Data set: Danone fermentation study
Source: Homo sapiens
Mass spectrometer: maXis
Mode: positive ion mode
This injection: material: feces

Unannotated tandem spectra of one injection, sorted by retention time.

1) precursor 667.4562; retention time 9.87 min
667.4529 [100]
665.4740 [11]
664.4592 [10]
648.7789 [21]
648.4438 [23]
648.1060 [40]
409.2638 [11]
385.2291 [13]
366.1446 [9]
365.1276 [16]
325.2006 [24]
312.2966 [8]
243.1560 [8]
214.1360 [8]
186.1229 [9]
117.0894 [16]
87.0415 [16]
81.0293 [8]

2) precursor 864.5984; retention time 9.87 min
864.5982 [100]
862.6185 [14]
862.1204 [16]
861.6630 [4]
861.5889 [9]
861.2336 [10]
860.9103 [14]
860.5715 [11]
860.2452 [9]
565.3787 [4]
389.2753 [4]
337.1040 [8]
264.1808 [9]
258.1649 [4]
256.2420 [5]
255.2269 [5]
158.1267 [5]
157.1222 [6]

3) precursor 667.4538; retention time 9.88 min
667.4570 [100]
665.7971 [11]
665.4387 [5]
648.4481 [16]
648.1038 [11]
387.2433 [4]
365.1342 [16]
325.1992 [8]
306.2082 [4]
305.8771 [5]
285.8492 [4]
247.8348 [5]
247.1598 [6]
244.1646 [4]
175.1295 [7]
117.0907 [10]
101.0711 [5]
99.0821 [4]

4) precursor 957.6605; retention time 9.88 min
957.6633 [100]
955.7037 [33]
937.1293 [25]
936.6304 [25]
911.6348 [22]
853.5851 [21]
795.5474 [50]
737.4971 [54]
679.4634 [58]
621.4168 [51]
563.3741 [59]
505.3367 [34]
447.2874 [23]
389.2494 [32]
331.2088 [22]
117.0917 [28]
99.0787 [34]
87.0428 [78]

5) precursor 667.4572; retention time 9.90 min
667.4556 [100]
664.4678 [4]
505.3434 [4]
380.2452 [6]
366.1395 [5]
365.1344 [5]
305.2017 [4]
285.8591 [5]
267.1758 [5]
244.1652 [5]
233.1752 [4]
215.1462 [5]
186.1265 [9]
175.1349 [9]
117.0910 [6]
115.0742 [5]
101.0953 [6]
81.0306 [12]

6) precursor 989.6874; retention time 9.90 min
989.6877 [100]
988.0984 [3]
987.7124 [13]
987.5421 [3]
987.2128 [11]
986.7098 [5]
986.2089 [11]
985.7339 [5]
962.1721 [2]
961.1683 [6]
960.6780 [7]
960.1185 [3]
938.9936 [3]
737.4909 [4]
337.1188 [3]
325.2116 [3]
117.0927 [3]
99.0795 [3]

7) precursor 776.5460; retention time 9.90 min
774.5466 [33]
737.5043 [72]
621.4141 [53]
563.3730 [37]
554.3712 [40]
525.3558 [75]
496.3344 [63]
467.8134 [29]
447.3005 [57]
438.2900 [57]
409.2694 [39]
389.2525 [29]
313.2000 [46]
175.1341 [48]
117.0906 [100]
101.0959 [30]
99.0795 [46]
87.0431 [47]

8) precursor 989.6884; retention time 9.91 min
989.6830 [100]
987.7089 [15]
987.2137 [19]
986.7111 [6]
986.5421 [2]
986.2413 [4]
986.1891 [5]
961.6467 [2]
960.6535 [4]
960.1390 [3]
902.6127 [2]
853.5876 [2]
737.4965 [3]
680.4418 [3]
485.3058 [2]
445.2728 [3]
157.1193 [2]
145.0850 [2]

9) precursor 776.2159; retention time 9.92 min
737.5060 [84]
679.4539 [47]
621.4222 [43]
563.3775 [35]
554.8721 [36]
554.3710 [37]
505.3406 [50]
496.8346 [37]
496.3329 [91]
438.2940 [42]
389.2502 [41]
380.2460 [40]
233.1770 [39]
215.1526 [42]
175.1316 [68]
157.1214 [55]
117.0901 [100]
87.0417 [43]

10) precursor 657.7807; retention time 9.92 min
657.7737 [100]
655.4359 [11]
654.9390 [10]
525.3467 [9]
496.3249 [10]
417.2401 [12]
408.2545 [11]
389.2507 [10]
371.2442 [14]
351.7200 [10]
313.1998 [21]
302.2083 [24]
291.2163 [9]
197.1166 [11]
157.1059 [9]
117.0890 [28]
99.0810 [10]
81.0295 [13]

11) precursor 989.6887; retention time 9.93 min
989.6891 [100]
987.7167 [18]
987.2098 [13]
986.7018 [5]
986.1915 [4]
796.5485 [2]
795.5459 [3]
738.5104 [3]
737.4960 [4]
679.4595 [3]
621.4095 [3]
563.3792 [5]
505.3434 [2]
389.2867 [2]
389.2522 [3]
175.1354 [3]
117.0902 [4]
87.0431 [2]

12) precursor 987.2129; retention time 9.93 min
987.2090 [100]
985.2339 [19]
984.7456 [17]
983.7122 [19]
911.6438 [17]
851.5705 [19]
795.5487 [35]
735.4940 [19]
679.4725 [36]
677.4465 [20]
621.4100 [32]
563.3802 [53]
505.3311 [18]
447.2979 [16]
389.2457 [15]
233.1776 [15]
115.0741 [23]
99.0794 [22]

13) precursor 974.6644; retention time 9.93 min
974.6663 [100]
972.6772 [13]
972.1869 [20]
971.6733 [10]
953.1625 [6]
951.6700 [8]
853.5886 [6]
823.5377 [8]
793.4963 [7]
563.3871 [5]
475.2934 [5]
331.2198 [6]
302.2119 [6]
255.1584 [5]
159.1390 [9]
117.0884 [8]
115.0722 [9]
87.0433 [6]

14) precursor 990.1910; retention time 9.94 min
990.1913 [100]
988.6814 [26]
988.2166 [9]
987.7142 [16]
987.2119 [16]
986.6983 [5]
986.2090 [3]
960.6881 [1]
854.5844 [2]
853.5829 [2]
795.5433 [1]
737.4929 [2]
679.4647 [3]
563.3749 [2]
447.2925 [2]
117.0883 [2]
99.0793 [2]
87.0443 [1]

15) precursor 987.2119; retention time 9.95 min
987.2087 [100]
985.2130 [11]
983.1536 [8]
969.6756 [9]
966.1554 [9]
911.6310 [17]
853.5790 [16]
795.5491 [19]
737.5087 [25]
679.4556 [29]
622.4231 [12]
621.4312 [13]
563.3731 [19]
505.3358 [18]
447.2967 [12]
371.2485 [8]
186.1269 [14]
175.1319 [17]

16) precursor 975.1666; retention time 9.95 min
975.1732 [100]
973.1970 [21]
972.6949 [16]
972.1940 [18]
951.6653 [14]
853.5593 [6]
795.5505 [11]
738.5040 [7]
737.5082 [8]
680.4631 [7]
505.3412 [8]
291.2125 [8]
273.1921 [7]
215.1440 [12]
117.0889 [15]
115.0743 [6]
99.0801 [9]
87.0429 [14]

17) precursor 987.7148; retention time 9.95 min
987.7142 [100]
986.1978 [24]
985.7270 [6]
985.2319 [12]
984.7342 [9]
853.5823 [12]
795.5427 [8]
737.5120 [11]
679.4684 [15]
621.4218 [12]
563.3798 [10]
505.3343 [9]
447.2924 [6]
233.1736 [8]
175.1315 [7]
117.0905 [11]
99.0805 [7]
87.0428 [8]

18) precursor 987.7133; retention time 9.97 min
987.7162 [100]
986.1978 [16]
985.7387 [10]
985.2379 [12]
911.6223 [14]
854.5876 [11]
853.5841 [15]
795.5424 [21]
738.5150 [11]
737.5043 [20]
679.4595 [19]
621.4271 [12]
563.3759 [21]
505.3374 [17]
447.2902 [12]
233.1740 [11]
175.1317 [15]
117.0919 [19]

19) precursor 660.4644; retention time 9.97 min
658.4446 [39]
658.1078 [60]
657.7811 [100]
657.4396 [88]
621.4183 [34]
505.3351 [42]
496.3297 [27]
447.2900 [62]
438.2888 [35]
409.2708 [27]
389.2508 [43]
313.2007 [24]
267.1801 [31]
175.1324 [41]
117.0892 [47]
101.0971 [26]
99.0787 [38]
81.0302 [24]

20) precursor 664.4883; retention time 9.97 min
621.4165 [71]
563.3812 [69]
554.3657 [45]
525.3506 [47]
505.3349 [53]
467.3116 [84]
447.2941 [100]
438.7916 [44]
438.2897 [53]
389.2525 [67]
306.2097 [43]
286.8586 [48]
267.1748 [70]
244.1666 [45]
215.1467 [48]
186.1237 [80]
117.0909 [87]
81.0295 [49]

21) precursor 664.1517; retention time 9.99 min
621.4201 [58]
563.3780 [66]
505.3371 [74]
496.3308 [66]
467.3115 [77]
447.2937 [83]
438.2877 [73]
389.2534 [93]
305.8710 [79]
267.1773 [97]
247.8298 [60]
233.1761 [45]
215.1462 [43]
186.1249 [56]
175.1320 [52]
117.0900 [100]
99.0807 [71]
81.0296 [70]

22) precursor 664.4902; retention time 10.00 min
621.4200 [100]
563.3717 [55]
505.3341 [62]
467.3141 [51]
447.2951 [80]
438.2906 [62]
409.2729 [60]
389.2533 [73]
305.8742 [52]
267.1783 [93]
244.1681 [47]
233.1741 [58]
215.1443 [47]
186.1243 [72]
175.1338 [74]
117.0899 [84]
99.0795 [56]
81.0302 [57]

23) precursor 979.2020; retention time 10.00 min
976.1736 [29]
975.6721 [46]
975.1738 [100]
974.6687 [52]
853.5858 [26]
795.5369 [28]
737.5133 [31]
679.4633 [32]
621.4156 [23]
302.2099 [29]
273.1887 [26]
244.1669 [33]
233.1769 [23]
175.1331 [38]
157.1201 [31]
117.0898 [28]
101.0958 [26]
87.0424 [24]

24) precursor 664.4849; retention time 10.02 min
621.4143 [100]
563.3744 [54]
525.3515 [56]
505.3341 [95]
496.3344 [68]
447.2973 [87]
438.2896 [87]
409.2666 [86]
389.2530 [84]
380.2474 [57]
325.2193 [74]
267.1764 [62]
247.8297 [73]
215.1445 [76]
175.1327 [81]
117.0904 [100]
99.0800 [57]
87.0432 [63]

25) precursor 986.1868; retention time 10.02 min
986.1931 [56]
969.6702 [38]
965.6480 [44]
911.6290 [70]
853.5864 [68]
796.5447 [39]
795.5460 [94]
738.5115 [41]
737.5064 [93]
679.4584 [100]
621.4207 [85]
563.3785 [74]
505.3304 [41]
447.2925 [42]
389.2491 [51]
175.1343 [44]
117.0918 [58]
87.0442 [68]

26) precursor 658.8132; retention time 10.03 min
554.3691 [44]
525.3571 [55]
505.3374 [77]
467.3069 [49]
447.2920 [100]
438.2905 [57]
409.2687 [86]
389.2489 [53]
380.2485 [73]
351.2275 [49]
273.1900 [53]
267.1753 [57]
247.8285 [52]
215.1451 [48]
186.1225 [48]
117.0908 [79]
99.0776 [53]
81.0303 [46]

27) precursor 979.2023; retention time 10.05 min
975.6619 [43]
975.1747 [62]
911.6258 [56]
853.5883 [46]
795.5443 [56]
737.5030 [85]
679.4586 [71]
621.4147 [47]
505.3341 [40]
389.2646 [39]
302.2073 [57]
273.1870 [100]
244.1670 [37]
175.1319 [72]
159.1394 [56]
117.0902 [99]
115.0756 [46]
87.0429 [60]

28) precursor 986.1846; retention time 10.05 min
986.1853 [100]
966.1691 [38]
911.6233 [44]
853.5885 [83]
796.5550 [34]
795.5470 [90]
738.5060 [38]
737.5043 [91]
680.4687 [40]
679.4620 [75]
621.4175 [52]
563.3801 [62]
505.3283 [41]
447.2946 [46]
389.2547 [33]
175.1322 [34]
117.0903 [61]
87.0433 [42]

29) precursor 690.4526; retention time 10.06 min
690.4507 [15]
688.6257 [6]
688.4495 [7]
687.5869 [10]
687.4908 [14]
687.4562 [12]
687.1415 [35]
686.8008 [23]
686.4300 [8]
668.7931 [13]
668.4622 [24]
668.1253 [50]
667.7870 [65]
667.6776 [7]
667.4576 [100]
525.3529 [7]
350.9044 [7]
101.0682 [7]

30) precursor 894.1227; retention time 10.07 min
894.1162 [100]
891.6346 [34]
891.1486 [25]
869.9496 [12]
841.9179 [17]
839.2122 [9]
668.1193 [12]
667.7930 [15]
437.1363 [8]
337.1074 [10]
331.2075 [8]
322.2260 [9]
302.2110 [13]
244.1608 [8]
215.1619 [8]
157.1217 [12]
87.0425 [12]
81.0301 [12]

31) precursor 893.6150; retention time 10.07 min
893.6243 [100]
891.6418 [27]
891.5450 [9]
891.1426 [13]
890.6465 [8]
890.2706 [12]
889.6873 [8]
835.6085 [10]
826.6050 [8]
814.5483 [7]
784.2402 [9]
718.2243 [7]
667.7817 [7]
587.5690 [10]
571.3954 [8]
215.1674 [7]
87.0416 [8]
81.0681 [6]

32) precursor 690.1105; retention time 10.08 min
688.4606 [8]
687.7958 [14]
687.4646 [24]
687.1277 [39]
686.8045 [68]
686.4687 [41]
668.4571 [25]
668.1226 [59]
667.8586 [12]
667.7872 [100]
667.4555 [92]
654.3779 [9]
601.3964 [11]
585.3956 [8]
563.3801 [9]
365.1381 [9]
337.1024 [14]
101.0704 [8]

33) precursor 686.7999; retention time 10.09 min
686.8082 [100]
684.9512 [10]
684.8189 [8]
684.4672 [21]
683.4351 [11]
668.4566 [11]
668.1212 [28]
667.7883 [70]
667.5271 [8]
667.4568 [98]
667.1006 [13]
662.1616 [14]
496.3361 [15]
306.2125 [12]
273.6999 [9]
186.1209 [9]
157.1212 [10]
99.0777 [11]

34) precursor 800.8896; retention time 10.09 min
800.8834 [100]
798.9285 [62]
798.8956 [44]
796.8010 [36]
795.9062 [34]
784.2047 [52]
783.8907 [55]
783.5327 [98]
713.9600 [36]
668.1241 [39]
667.7810 [49]
667.4449 [41]
319.2130 [62]
258.1671 [47]
157.1235 [39]
117.0874 [39]
87.0438 [88]
81.0301 [67]

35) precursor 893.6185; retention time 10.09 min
893.6183 [100]
891.9703 [9]
891.6456 [38]
891.1603 [23]
889.6679 [7]
882.6406 [10]
853.2993 [7]
842.5948 [7]
841.9435 [7]
719.4822 [6]
668.1351 [6]
522.9575 [7]
331.2349 [8]
247.2167 [7]
240.9724 [7]
233.0711 [6]
157.1170 [14]
117.0873 [11]

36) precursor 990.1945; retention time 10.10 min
990.1899 [100]
988.6694 [11]
988.2160 [10]
987.7091 [15]
987.2097 [12]
986.6910 [3]
986.1924 [2]
969.6678 [1]
965.6618 [1]
854.5887 [1]
853.5800 [1]
796.5531 [1]
795.5427 [2]
737.5012 [3]
679.4608 [2]
621.4197 [2]
563.3756 [2]
447.2924 [1]

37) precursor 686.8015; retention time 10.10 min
686.8033 [100]
685.1644 [5]
684.7979 [7]
683.6167 [8]
681.3632 [5]
679.4610 [7]
668.1190 [26]
667.7933 [45]
667.4633 [31]
563.3728 [5]
554.8855 [6]
506.3539 [6]
409.7696 [5]
351.2280 [6]
215.1543 [5]
186.1177 [6]
117.0904 [9]
87.0435 [8]

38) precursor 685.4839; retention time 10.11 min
683.6215 [60]
683.4601 [36]
683.4210 [35]
682.6114 [49]
682.4679 [26]
679.4596 [24]
668.1201 [38]
667.7995 [84]
667.4473 [100]
496.2664 [30]
447.2978 [25]
371.2424 [32]
368.1483 [34]
337.1045 [38]
247.8268 [31]
244.1606 [33]
117.0910 [24]
87.0403 [35]

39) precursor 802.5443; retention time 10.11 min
802.5447 [100]
800.8823 [58]
800.5502 [41]
799.9111 [7]
799.6173 [13]
799.5450 [17]
785.2052 [12]
784.2094 [10]
783.5507 [18]
668.4621 [7]
667.8040 [7]
667.4531 [8]
641.4450 [8]
568.8112 [8]
369.2564 [7]
233.1542 [7]
87.0434 [21]
81.0273 [9]

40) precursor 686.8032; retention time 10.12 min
686.8071 [100]
685.1527 [11]
684.8226 [6]
684.4897 [13]
684.4227 [5]
683.6217 [7]
683.4374 [6]
679.4669 [7]
668.4509 [7]
668.1260 [18]
667.7875 [33]
667.4595 [47]
389.2441 [5]
302.2036 [7]
244.1721 [5]
215.1494 [5]
117.0885 [7]
115.0734 [6]

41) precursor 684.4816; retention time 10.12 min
682.6191 [100]
681.4655 [38]
680.4730 [35]
667.7958 [44]
563.3666 [53]
495.3237 [43]
380.2583 [42]
371.2422 [56]
367.1395 [61]
366.1411 [84]
365.1364 [96]
338.1072 [61]
338.0786 [49]
330.2119 [43]
313.2035 [43]
247.1589 [39]
175.1324 [75]
81.0308 [80]

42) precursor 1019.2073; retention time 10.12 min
1019.2054 [100]
1017.7026 [90]
1016.7363 [35]
1016.5502 [12]
1015.7346 [24]
1015.2133 [23]
992.3336 [10]
990.6813 [17]
990.1799 [37]
989.6904 [53]
889.8123 [9]
795.5469 [16]
783.5262 [11]
735.4785 [9]
699.9957 [8]
447.2892 [8]
389.2381 [8]
99.0802 [13]

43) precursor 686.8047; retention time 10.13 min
686.8012 [100]
685.1460 [10]
684.8073 [6]
684.4675 [6]
679.4543 [7]
668.1288 [5]
667.7880 [30]
667.4568 [22]
445.2845 [5]
438.2820 [4]
273.1859 [4]
267.1785 [6]
247.8314 [6]
185.1145 [4]
175.1314 [6]
117.0900 [8]
101.0949 [4]
81.0296 [5]

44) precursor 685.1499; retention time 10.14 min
685.1431 [35]
683.4484 [42]
682.6185 [100]
667.7891 [40]
621.4150 [34]
408.7597 [32]
389.2452 [29]
388.2609 [29]
366.1330 [34]
305.8803 [53]
272.1817 [30]
267.8442 [42]
248.1642 [39]
175.1310 [75]
117.0920 [41]
99.0805 [31]
87.0416 [32]
81.0285 [46]

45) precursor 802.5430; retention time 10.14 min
802.5393 [100]
800.9977 [5]
800.8798 [49]
800.6266 [5]
800.5591 [37]
799.6245 [13]
799.2156 [10]
798.8895 [11]
784.2178 [14]
783.8758 [30]
783.5416 [12]
501.8254 [6]
286.8651 [6]
230.1537 [5]
229.1440 [5]
203.1277 [9]
157.1178 [7]
87.0427 [42]

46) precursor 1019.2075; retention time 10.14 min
1019.2067 [98]
1017.7001 [100]
1017.5207 [7]
1016.7415 [8]
1016.6973 [7]
1016.5447 [5]
1016.2317 [23]
1016.0219 [7]
1015.7079 [20]
1015.2092 [10]
990.6759 [11]
990.1951 [26]
989.6834 [22]
979.6563 [5]
937.1721 [7]
893.6207 [6]
621.4243 [6]
175.1290 [7]

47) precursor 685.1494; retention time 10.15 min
685.1536 [73]
683.5945 [35]
683.4401 [37]
682.6074 [48]
679.4571 [37]
667.7955 [36]
667.4589 [40]
447.2990 [35]
387.2340 [34]
267.1749 [45]
247.8274 [51]
244.1662 [65]
233.1735 [65]
186.1275 [54]
175.1317 [79]
117.0908 [100]
99.0773 [43]
81.0304 [34]

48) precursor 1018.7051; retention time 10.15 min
1018.7070 [100]
1016.7273 [16]
1016.2194 [18]
1016.1241 [3]
1015.7420 [6]
1015.6869 [12]
1015.2119 [11]
991.1974 [5]
990.6933 [9]
990.1871 [9]
989.6935 [4]
851.5615 [4]
679.4653 [3]
619.3956 [4]
447.2940 [8]
387.2290 [4]
233.1821 [4]
87.0420 [4]

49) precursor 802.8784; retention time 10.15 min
802.8785 [100]
801.2212 [26]
800.8859 [40]
800.5397 [14]
800.1552 [9]
799.6300 [12]
787.2003 [12]
784.2037 [10]
783.8724 [18]
783.5352 [15]
533.3381 [9]
467.8377 [8]
394.2312 [8]
117.0918 [17]
100.0841 [10]
97.0600 [8]
87.0424 [24]
81.0304 [15]

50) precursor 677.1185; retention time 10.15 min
677.1236 [17]
675.4781 [6]
673.4581 [3]
467.2995 [3]
387.2386 [4]
366.1370 [17]
365.1346 [100]
338.1063 [7]
337.1057 [56]
233.1758 [5]
117.0889 [5]

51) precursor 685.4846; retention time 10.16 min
683.6105 [43]
679.4667 [84]
621.4157 [52]
619.4124 [48]
503.3244 [44]
438.2937 [60]
389.2520 [48]
325.2216 [77]
305.8701 [65]
273.1794 [60]
247.1570 [44]
233.1776 [45]
215.1469 [46]
175.1311 [100]
117.0907 [77]
101.0928 [44]
99.0799 [61]
81.0299 [62]

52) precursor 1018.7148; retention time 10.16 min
1018.7106 [100]
1016.7401 [13]
1016.2393 [10]
1015.7349 [11]
1015.2467 [4]
1015.1997 [5]
995.1727 [4]
853.5818 [5]
851.5687 [3]
795.5404 [6]
738.5031 [3]
737.4990 [3]
621.4128 [4]
563.3872 [5]
561.3616 [3]
505.3340 [4]
447.2971 [4]
389.2565 [3]

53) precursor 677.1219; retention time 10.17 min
677.1194 [28]
675.4478 [9]
663.4567 [3]
496.3231 [3]
366.1373 [17]
365.1358 [100]
338.1101 [10]
337.1035 [59]
101.0964 [3]

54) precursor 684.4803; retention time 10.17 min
684.4761 [59]
682.6146 [64]
679.4659 [71]
447.2956 [58]
409.2715 [48]
367.1418 [56]
366.1414 [47]
365.1378 [40]
337.1045 [48]
325.2206 [52]
305.8705 [44]
305.1970 [58]
273.1874 [56]
248.1613 [42]
215.1471 [54]
117.0912 [100]
99.0782 [55]
81.0293 [41]

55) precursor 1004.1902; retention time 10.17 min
1004.1865 [100]
1002.2081 [11]
1001.7070 [15]
1001.2158 [10]
1001.1447 [5]
981.1830 [11]
795.5262 [8]
737.5041 [6]
591.3678 [5]
447.2970 [8]
338.1052 [8]
337.1033 [22]
302.2229 [5]
291.2151 [5]
175.1333 [7]
117.0876 [7]
101.0919 [5]
87.0425 [6]

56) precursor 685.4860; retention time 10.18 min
679.4700 [57]
505.3330 [31]
503.3167 [28]
447.2949 [48]
409.2639 [33]
389.2530 [33]
325.2165 [31]
305.8734 [33]
273.1815 [29]
267.1783 [32]
248.1661 [33]
244.1675 [39]
186.1219 [40]
157.1210 [34]
117.0893 [100]
99.0775 [35]
87.0435 [36]
81.0303 [32]

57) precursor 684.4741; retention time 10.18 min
684.4702 [71]
680.4608 [62]
505.3353 [67]
496.3259 [47]
467.8159 [49]
447.2909 [76]
409.2659 [53]
367.1433 [52]
365.1346 [89]
344.8984 [52]
302.2065 [50]
244.1667 [52]
233.1751 [53]
117.0892 [100]
115.0744 [44]
108.0856 [46]
99.0809 [43]
87.0438 [51]

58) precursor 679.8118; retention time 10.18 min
678.1273 [3]
677.7972 [7]
677.4573 [23]
677.4096 [17]
677.1254 [24]
676.7844 [18]
367.1424 [5]
366.1390 [25]
365.1371 [100]
338.1076 [11]
337.1046 [44]
247.8292 [5]
244.1638 [3]
175.1336 [3]
117.0896 [5]

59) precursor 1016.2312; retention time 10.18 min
1016.2338 [100]
1013.7188 [17]
995.1809 [20]
912.6328 [19]
854.6033 [19]
853.5892 [22]
795.5541 [28]
739.5219 [20]
738.5139 [21]
737.5047 [31]
679.4663 [22]
677.4589 [19]
621.4338 [20]
389.2602 [21]
117.0887 [41]
115.0779 [24]
99.0828 [17]
87.0436 [36]

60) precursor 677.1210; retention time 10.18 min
677.1226 [21]
675.4485 [7]
366.1379 [15]
365.1358 [100]
338.1123 [8]
337.1044 [41]
233.1709 [4]
215.1496 [3]
117.0898 [6]
81.0300 [3]
